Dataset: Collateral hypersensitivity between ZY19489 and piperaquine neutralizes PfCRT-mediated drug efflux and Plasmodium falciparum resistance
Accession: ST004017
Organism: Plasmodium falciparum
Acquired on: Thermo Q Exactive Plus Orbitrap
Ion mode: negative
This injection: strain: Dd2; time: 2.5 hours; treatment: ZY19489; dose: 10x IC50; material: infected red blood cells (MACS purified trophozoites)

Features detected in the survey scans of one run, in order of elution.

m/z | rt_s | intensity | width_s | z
217.089 | 829 | 6.8e4 | 13 | -
202.988 | 830 | 1.2e5 | 26 | -
189.077 | 830 | 1.7e5 | 4 | -
161.082 | 831 | 6.4e5 | 10 | 1
130.051 | 831 | 2.9e5 | 11 | 1
217.003 | 832 | 6.7e5 | 31 | -
232.155 | 832 | 3.9e5 | 25 | -
220.027 | 832 | 1.7e5 | 14 | -
196.026 | 832 | 1.6e5 | 14 | -
151.023 | 832 | 9.0e4 | 33 | -
219.124 | 832 | 8.0e4 | 44 | -
473.135 | 832 | 7.2e4 | 6 | -
158.082 | 832 | 1.5e5 | 17 | -
221.023 | 832 | 1.4e5 | 14 | -
174.085 | 832 | 9.5e4 | 10 | -
219.030 | 832 | 8.9e4 | 13 | -
263.035 | 832 | 8.1e4 | 13 | -
262.038 | 833 | 1.3e5 | 13 | -
150.024 | 835 | 1.3e5 | 15 | -
305.069 | 836 | 4.2e5 | 2 | -
587.030 | 836 | 2.6e5 | 6 | 1
197.023 | 836 | 1.6e5 | 15 | -
194.030 | 836 | 1.4e5 | 14 | -
131.014 | 836 | 8.2e4 | 15 | -
402.011 | 836 | 4.3e5 | 6 | 1
151.020 | 836 | 1.7e5 | 15 | -
195.027 | 836 | 1.4e5 | 14 | -
218.031 | 836 | 1.3e5 | 14 | -
160.936 | 836 | 1.1e5 | 15 | -
219.028 | 836 | 1.1e5 | 14 | 1
238.038 | 836 | 1.0e5 | 14 | -
443.125 | 836 | 9.2e4 | 6 | 1
179.015 | 836 | 9.1e4 | 10 | -
175.025 | 836 | 7.6e4 | 6 | -
239.034 | 837 | 8.4e4 | 13 | -
133.009 | 837 | 7.1e4 | 17 | -
203.035 | 837 | 6.7e4 | 13 | -
628.057 | 838 | 1.6e5 | 6 | 1
382.101 | 840 | 3.4e5 | 5 | 1
265.083 | 840 | 1.6e5 | 5 | 1
242.176 | 840 | 9.8e4 | 15 | -
153.016 | 841 | 3.7e5 | 16 | -
152.019 | 841 | 2.9e5 | 16 | -
297.135 | 841 | 2.2e5 | 5 | 1
273.002 | 841 | 1.0e5 | 5 | -
741.013 | 841 | 8.4e4 | 10 | -
386.017 | 841 | 7.9e4 | 4 | -
200.953 | 841 | 6.4e5 | 2 | -
196.939 | 841 | 5.8e5 | 68 | -
147.030 | 841 | 5.4e5 | 5 | 1
782.040 | 841 | 1.7e5 | 4 | 1
130.944 | 841 | 1.4e5 | 39 | -
357.156 | 841 | 1.3e5 | 6 | 1
256.960 | 841 | 1.3e5 | 68 | -
186.077 | 841 | 8.9e4 | 8 | -
450.982 | 841 | 8.3e4 | 4 | -
199.007 | 841 | 8.0e4 | 4 | -
558.065 | 841 | 7.5e4 | 4 | -
159.030 | 841 | 6.7e4 | 7 | -
372.903 | 842 | 5.2e5 | 18 | -
177.040 | 842 | 1.9e5 | 5 | -
115.004 | 842 | 1.7e5 | 5 | -
273.073 | 842 | 1.3e5 | 3 | -
209.013 | 842 | 1.1e5 | 7 | -
259.057 | 842 | 1.1e5 | 3 | -
246.956 | 842 | 1.0e5 | 4 | -
248.951 | 842 | 7.8e4 | 3 | -
399.010 | 842 | 6.8e4 | 4 | -
548.867 | 843 | 4.4e5 | 16 | -
212.978 | 843 | 4.1e5 | 2 | -
270.171 | 843 | 2.6e5 | 7 | 1
274.882 | 843 | 2.3e5 | 9 | 1
202.949 | 843 | 1.7e5 | 8 | -
189.040 | 843 | 1.5e5 | 5 | -
168.981 | 843 | 1.0e5 | 8 | -
117.019 | 843 | 1.0e5 | 6 | -
224.023 | 843 | 9.6e4 | 5 | -
268.132 | 843 | 8.4e4 | 7 | -
690.918 | 843 | 4.3e5 | 8 | 1
290.968 | 843 | 1.9e5 | 7 | -
210.041 | 843 | 1.5e5 | 6 | -
713.840 | 843 | 1.2e5 | 10 | -
174.965 | 843 | 1.0e5 | 12 | -
801.823 | 843 | 9.5e4 | 10 | -
214.969 | 844 | 4.2e5 | 9 | -
156.944 | 844 | 3.1e5 | 2 | -
305.069 | 844 | 1.2e5 | 8 | -
466.932 | 844 | 1.0e5 | 6 | -
184.980 | 844 | 8.8e4 | 5 | -
739.394 | 844 | 1.6e5 | 7 | -
915.358 | 844 | 1.6e5 | 6 | -
367.939 | 844 | 7.1e4 | 6 | -
375.882 | 844 | 6.9e4 | 6 | -
534.871 | 845 | 5.5e5 | 9 | -
199.957 | 845 | 3.4e5 | 10 | -
614.867 | 845 | 2.8e5 | 8 | -
254.103 | 845 | 2.6e5 | 9 | 1
710.835 | 845 | 2.1e5 | 10 | -
724.831 | 845 | 1.9e5 | 13 | -
902.772 | 845 | 1.5e5 | 6 | -
339.992 | 845 | 1.5e5 | 10 | -
784.865 | 845 | 7.4e4 | 6 | -
462.861 | 845 | 7.4e4 | 6 | -
726.808 | 845 | 6.4e5 | 6 | 1
790.832 | 845 | 5.2e5 | 6 | 1
209.986 | 845 | 4.7e5 | 6 | -
357.910 | 845 | 4.5e5 | 7 | -
127.576 | 845 | 4.1e5 | 9 | -
827.376 | 845 | 3.0e5 | 5 | -
211.981 | 845 | 2.6e5 | 6 | -
368.936 | 845 | 2.4e5 | 6 | -
378.965 | 845 | 2.3e5 | 5 | -
626.846 | 845 | 2.2e5 | 6 | -
755.761 | 845 | 1.9e5 | 7 | -
533.874 | 845 | 1.7e5 | 9 | -
951.903 | 845 | 1.4e5 | 5 | -
553.341 | 845 | 1.2e5 | 8 | -
191.056 | 845 | 1.2e5 | 8 | -
224.998 | 845 | 1.0e5 | 6 | -
966.795 | 845 | 9.8e4 | 6 | -
152.986 | 845 | 9.6e4 | 8 | -
546.943 | 845 | 9.6e4 | 5 | -
285.019 | 845 | 9.5e4 | 6 | -
308.979 | 845 | 9.4e4 | 7 | -
564.832 | 845 | 9.3e4 | 12 | -
802.811 | 845 | 9.3e4 | 6 | -
703.351 | 845 | 9.2e4 | 5 | -
377.968 | 845 | 8.7e4 | 4 | -
284.911 | 845 | 7.9e4 | 6 | -
866.882 | 845 | 7.9e4 | 8 | -
651.412 | 845 | 7.3e4 | 6 | -
121.356 | 845 | 7.1e4 | 6 | -
209.059 | 845 | 7.0e4 | 8 | -
232.984 | 845 | 6.9e4 | 6 | -
565.320 | 845 | 6.7e4 | 5 | -
712.879 | 846 | 2.5e5 | 6 | -
714.829 | 846 | 1.6e5 | 6 | -
450.882 | 846 | 1.5e5 | 6 | -
368.999 | 846 | 1.5e5 | 7 | -
213.972 | 846 | 1.2e5 | 8 | -
542.856 | 846 | 8.2e4 | 5 | -
384.903 | 846 | 6.8e4 | 7 | -
133.014 | 847 | 3.1e5 | 12 | -
544.964 | 847 | 1.2e5 | 5 | -
174.627 | 847 | 1.0e5 | 10 | -
740.796 | 847 | 8.7e4 | 10 | -
484.942 | 847 | 7.8e4 | 6 | -
244.010 | 847 | 7.4e4 | 4 | -
538.864 | 847 | 2.8e5 | 6 | -
282.953 | 847 | 1.4e5 | 8 | -
625.858 | 847 | 8.8e4 | 10 | -
579.796 | 848 | 3.1e5 | 10 | -
264.952 | 848 | 1.6e5 | 8 | -
388.868 | 848 | 1.2e5 | 16 | -
465.359 | 848 | 7.4e4 | 8 | -
641.323 | 848 | 7.4e4 | 6 | -
653.302 | 848 | 7.2e4 | 6 | -
403.832 | 848 | 6.6e5 | 27 | -
189.077 | 848 | 4.4e5 | 8 | 1
350.912 | 849 | 1.4e5 | 4 | -
198.077 | 849 | 1.5e5 | 7 | -
839.051 | 849 | 1.3e5 | 5 | -
166.015 | 849 | 1.0e5 | 6 | -
132.995 | 849 | 8.7e4 | 10 | -
588.075 | 850 | 9.1e4 | 7 | -
288.910 | 850 | 6.8e4 | 9 | -
174.961 | 851 | 2.8e5 | 10 | -
918.033 | 851 | 2.5e5 | 6 | 1
663.087 | 851 | 2.2e5 | 6 | 1
187.061 | 851 | 1.3e5 | 23 | -
166.975 | 852 | 1.3e5 | 6 | -
136.077 | 853 | 2.4e5 | 16 | -
270.135 | 853 | 8.0e4 | 8 | -
174.940 | 854 | 1.9e5 | 8 | -
139.040 | 854 | 1.5e5 | 7 | -
192.023 | 854 | 1.4e5 | 15 | -
442.017 | 855 | 3.6e5 | 5 | 1
578.959 | 855 | 2.3e5 | 6 | 1
672.907 | 855 | 7.4e4 | 5 | -
194.927 | 855 | 4.8e5 | 3 | -
496.943 | 855 | 3.1e5 | 5 | -
275.018 | 855 | 3.0e5 | 5 | -
232.046 | 855 | 2.0e5 | 5 | -
617.982 | 855 | 1.1e5 | 5 | -
172.062 | 855 | 8.7e4 | 8 | -
250.973 | 855 | 7.5e4 | 6 | -
450.982 | 855 | 7.4e4 | 5 | -
159.066 | 857 | 2.9e5 | 32 | 1
215.185 | 857 | 1.9e5 | 18 | -
282.953 | 857 | 1.8e5 | 7 | -
188.093 | 857 | 1.2e5 | 10 | -
217.016 | 857 | 1.0e5 | 14 | -
266.958 | 858 | 1.7e5 | 5 | -
168.991 | 858 | 1.7e5 | 5 | -
248.023 | 859 | 1.9e5 | 5 | 1
174.954 | 860 | 3.0e5 | 14 | -
624.853 | 860 | 2.8e5 | 7 | -
140.967 | 860 | 2.7e5 | 5 | -
177.040 | 860 | 2.3e5 | 7 | -
294.906 | 860 | 2.3e5 | 8 | -
195.927 | 860 | 1.5e5 | 6 | -
184.974 | 860 | 1.4e5 | 7 | -
470.870 | 860 | 1.3e5 | 8 | -
175.024 | 860 | 1.1e5 | 5 | -
202.998 | 860 | 1.1e5 | 11 | -
176.917 | 860 | 1.0e5 | 6 | -
546.856 | 860 | 9.4e4 | 5 | -
139.971 | 860 | 7.1e4 | 5 | -
273.924 | 860 | 6.7e4 | 7 | -
370.892 | 860 | 3.1e5 | 5 | -
142.963 | 860 | 1.1e5 | 8 | -
204.994 | 860 | 1.0e5 | 10 | -
196.885 | 860 | 9.5e4 | 7 | -
216.909 | 860 | 9.0e4 | 5 | -
174.981 | 860 | 8.7e4 | 21 | -
202.002 | 860 | 7.6e4 | 20 | -
203.998 | 860 | 7.3e4 | 9 | -
131.994 | 861 | 2.1e5 | 6 | -
284.114 | 861 | 9.9e4 | 7 | -
302.045 | 861 | 8.0e4 | 6 | -
392.874 | 861 | 7.0e4 | 6 | -
344.030 | 862 | 1.9e5 | 4 | -
558.065 | 862 | 1.4e5 | 6 | -
194.997 | 862 | 7.6e4 | 7 | -
199.061 | 863 | 1.9e5 | 8 | -
174.961 | 864 | 1.5e5 | 14 | -
338.989 | 864 | 5.3e5 | 7 | 1
176.936 | 864 | 3.3e5 | 7 | -
396.037 | 864 | 2.2e5 | 4 | -
514.953 | 864 | 1.3e5 | 7 | -
352.900 | 864 | 1.3e5 | 7 | -
213.113 | 864 | 7.0e4 | 23 | -
440.133 | 865 | 3.1e5 | 5 | 1
173.046 | 866 | 1.1e5 | 7 | -
474.034 | 866 | 3.4e5 | 6 | 1
112.085 | 866 | 2.6e5 | 10 | -
205.072 | 866 | 1.8e5 | 8 | -
112.040 | 866 | 1.5e5 | 8 | -
176.926 | 866 | 1.3e5 | 6 | -
155.085 | 866 | 7.3e4 | 5 | -
208.062 | 867 | 1.0e5 | 7 | -
137.061 | 867 | 8.2e4 | 9 | -
466.052 | 867 | 7.4e4 | 4 | -
334.958 | 867 | 6.1e5 | 4 | 1
518.903 | 867 | 1.4e5 | 6 | -
194.967 | 867 | 9.5e4 | 6 | -
173.009 | 868 | 4.1e5 | 5 | 1
260.150 | 868 | 1.8e5 | 22 | 1
192.971 | 868 | 1.6e5 | 5 | -
246.135 | 868 | 9.6e4 | 67 | -
256.971 | 868 | 8.8e4 | 5 | -
191.056 | 868 | 7.3e4 | 7 | -
200.129 | 868 | 2.4e5 | 14 | 1
203.056 | 869 | 2.8e5 | 11 | 1
153.056 | 869 | 1.7e5 | 10 | -
268.192 | 869 | 1.3e5 | 13 | 1
156.067 | 870 | 1.2e5 | 27 | -
189.077 | 870 | 5.2e5 | 9 | 1
171.067 | 871 | 6.4e5 | 8 | 1
185.082 | 871 | 2.2e5 | 16 | -
211.098 | 873 | 3.4e5 | 7 | 1
152.019 | 873 | 2.6e5 | 26 | -
160.936 | 873 | 9.8e4 | 29 | -
127.077 | 873 | 9.1e4 | 18 | -
168.981 | 873 | 8.6e4 | 6 | -
199.098 | 873 | 7.7e4 | 26 | -
224.057 | 873 | 7.7e4 | 5 | -
523.990 | 874 | 1.0e5 | 5 | -
777.951 | 874 | 7.8e4 | 6 | -
161.082 | 874 | 4.9e5 | 8 | 1
452.953 | 874 | 1.9e5 | 6 | -
448.005 | 874 | 9.7e4 | 6 | -
201.094 | 874 | 8.0e4 | 7 | -
191.093 | 875 | 5.3e5 | 9 | -
153.016 | 875 | 3.6e5 | 25 | -
195.027 | 875 | 1.1e5 | 18 | -
623.969 | 875 | 9.7e4 | 7 | -
281.122 | 875 | 9.3e4 | 7 | -
179.015 | 875 | 8.0e4 | 19 | -
427.020 | 875 | 7.3e4 | 6 | -
401.016 | 876 | 3.1e5 | 5 | 1
185.046 | 877 | 8.0e4 | 12 | -
217.035 | 877 | 7.8e4 | 14 | -
133.009 | 877 | 7.1e4 | 22 | -
238.038 | 877 | 6.9e4 | 13 | -
218.031 | 878 | 1.6e5 | 12 | -
219.028 | 878 | 1.2e5 | 12 | -
194.030 | 878 | 1.2e5 | 18 | -
262.038 | 878 | 8.6e4 | 11 | -
115.077 | 878 | 2.1e5 | 6 | -
189.094 | 878 | 2.0e5 | 7 | -
191.090 | 878 | 9.7e4 | 7 | -
259.097 | 878 | 8.0e4 | 5 | -
251.112 | 878 | 7.8e4 | 7 | -
286.239 | 879 | 5.0e5 | 10 | 1
303.084 | 879 | 1.4e5 | 5 | -
391.310 | 879 | 6.9e4 | 6 | -
244.119 | 880 | 7.0e4 | 8 | -
175.061 | 881 | 1.0e5 | 10 | -
415.355 | 882 | 3.4e5 | 11 | 1
304.079 | 882 | 3.3e5 | 5 | 1
199.061 | 882 | 2.5e5 | 8 | -
287.078 | 884 | 1.1e5 | 5 | -
317.099 | 884 | 1.1e5 | 5 | -
143.047 | 884 | 8.3e4 | 4 | -
143.038 | 885 | 1.0e5 | 5 | -
217.003 | 886 | 3.0e5 | 79 | -
196.976 | 887 | 2.5e5 | 5 | -
158.082 | 887 | 1.9e5 | 14 | -
289.068 | 887 | 1.4e5 | 6 | -
182.989 | 887 | 1.4e5 | 26 | -
228.124 | 887 | 3.3e5 | 7 | 1
272.114 | 888 | 3.6e5 | 7 | 1
410.028 | 888 | 1.8e5 | 6 | 1
377.136 | 888 | 8.7e4 | 5 | -
248.024 | 888 | 8.0e4 | 5 | -
259.166 | 888 | 7.1e4 | 10 | -
305.045 | 888 | 5.2e5 | 5 | 1
157.051 | 888 | 2.7e5 | 7 | 1
113.061 | 888 | 7.2e4 | 9 | -
219.087 | 890 | 1.8e5 | 32 | -
167.108 | 890 | 8.2e4 | 8 | -
598.052 | 890 | 9.2e4 | 5 | 1
196.062 | 891 | 8.7e4 | 7 | -
303.084 | 891 | 2.5e5 | 5 | 1
284.114 | 893 | 6.7e4 | 7 | -
355.261 | 894 | 2.7e5 | 10 | -
341.245 | 894 | 7.2e4 | 67 | -
205.072 | 896 | 2.1e5 | 7 | -
300.182 | 896 | 8.6e4 | 21 | -
226.109 | 896 | 7.8e4 | 20 | -
169.048 | 897 | 8.5e4 | 65 | -
224.057 | 897 | 8.3e4 | 6 | -
172.098 | 898 | 5.9e5 | 84 | -
343.140 | 898 | 3.0e5 | 6 | 1
333.112 | 898 | 1.3e5 | 5 | 1
208.134 | 898 | 5.3e5 | 9 | 1
133.009 | 898 | 9.6e4 | 46 | -
457.603 | 899 | 3.0e5 | 5 | 2
243.171 | 899 | 9.0e4 | 39 | -
174.954 | 899 | 7.8e4 | 6 | -
244.156 | 900 | 1.6e5 | 19 | 1
217.072 | 901 | 5.8e5 | 6 | 1
217.035 | 901 | 1.5e5 | 22 | -
302.161 | 901 | 1.5e5 | 13 | 1
151.023 | 901 | 1.2e5 | 46 | -
304.177 | 901 | 1.1e5 | 30 | -
184.098 | 901 | 1.1e5 | 65 | -
203.035 | 901 | 8.1e4 | 33 | -
270.135 | 901 | 2.2e5 | 7 | 1
218.031 | 902 | 2.4e5 | 31 | -
262.038 | 902 | 1.9e5 | 27 | -
196.026 | 902 | 1.7e5 | 36 | -
197.023 | 902 | 1.7e5 | 34 | -
226.996 | 902 | 1.6e5 | 5 | -
263.035 | 902 | 1.2e5 | 25 | -
261.042 | 902 | 1.1e5 | 28 | -
219.030 | 902 | 1.0e5 | 31 | -
131.014 | 902 | 9.5e4 | 45 | -
210.077 | 902 | 8.8e4 | 7 | -
151.020 | 903 | 2.2e5 | 45 | -
220.027 | 903 | 2.1e5 | 30 | -
219.028 | 903 | 2.0e5 | 30 | -
195.027 | 903 | 1.8e5 | 43 | -
221.023 | 903 | 1.7e5 | 31 | -
150.024 | 903 | 1.5e5 | 46 | -
238.038 | 903 | 1.4e5 | 28 | -
239.034 | 903 | 9.9e4 | 31 | -
256.156 | 903 | 7.3e4 | 14 | -
194.030 | 904 | 1.8e5 | 34 | -
121.030 | 904 | 6.5e5 | 12 | -
275.150 | 905 | 8.9e4 | 42 | -
462.067 | 905 | 1.4e5 | 6 | 1
169.087 | 906 | 4.9e5 | 9 | 1
289.166 | 906 | 3.6e5 | 25 | -
224.057 | 906 | 1.9e5 | 5 | -
178.018 | 906 | 8.1e4 | 27 | -
160.935 | 906 | 7.4e4 | 46 | -
177.016 | 906 | 6.8e4 | 34 | -
343.140 | 908 | 4.2e5 | 5 | 1
163.061 | 908 | 1.9e5 | 118 | -
333.111 | 908 | 1.9e5 | 5 | 1
213.077 | 908 | 8.6e4 | 7 | -
464.098 | 908 | 7.0e4 | 6 | -
284.114 | 908 | 2.3e5 | 6 | 1
179.015 | 908 | 1.1e5 | 26 | -
138.020 | 908 | 1.1e5 | 8 | -
369.590 | 908 | 8.8e4 | 6 | -
740.188 | 909 | 7.0e4 | 6 | -
293.140 | 909 | 6.9e4 | 5 | -
286.239 | 910 | 6.0e5 | 8 | 1
129.056 | 910 | 3.5e5 | 10 | -
187.061 | 910 | 1.7e5 | 7 | -
159.122 | 910 | 8.0e4 | 4 | -
175.061 | 911 | 8.3e4 | 8 | -
207.101 | 911 | 8.1e4 | 8 | -
241.106 | 911 | 3.1e5 | 8 | 1
185.099 | 911 | 9.1e4 | 9 | -
273.113 | 912 | 6.0e5 | 8 | 1
265.127 | 912 | 5.8e5 | 9 | -
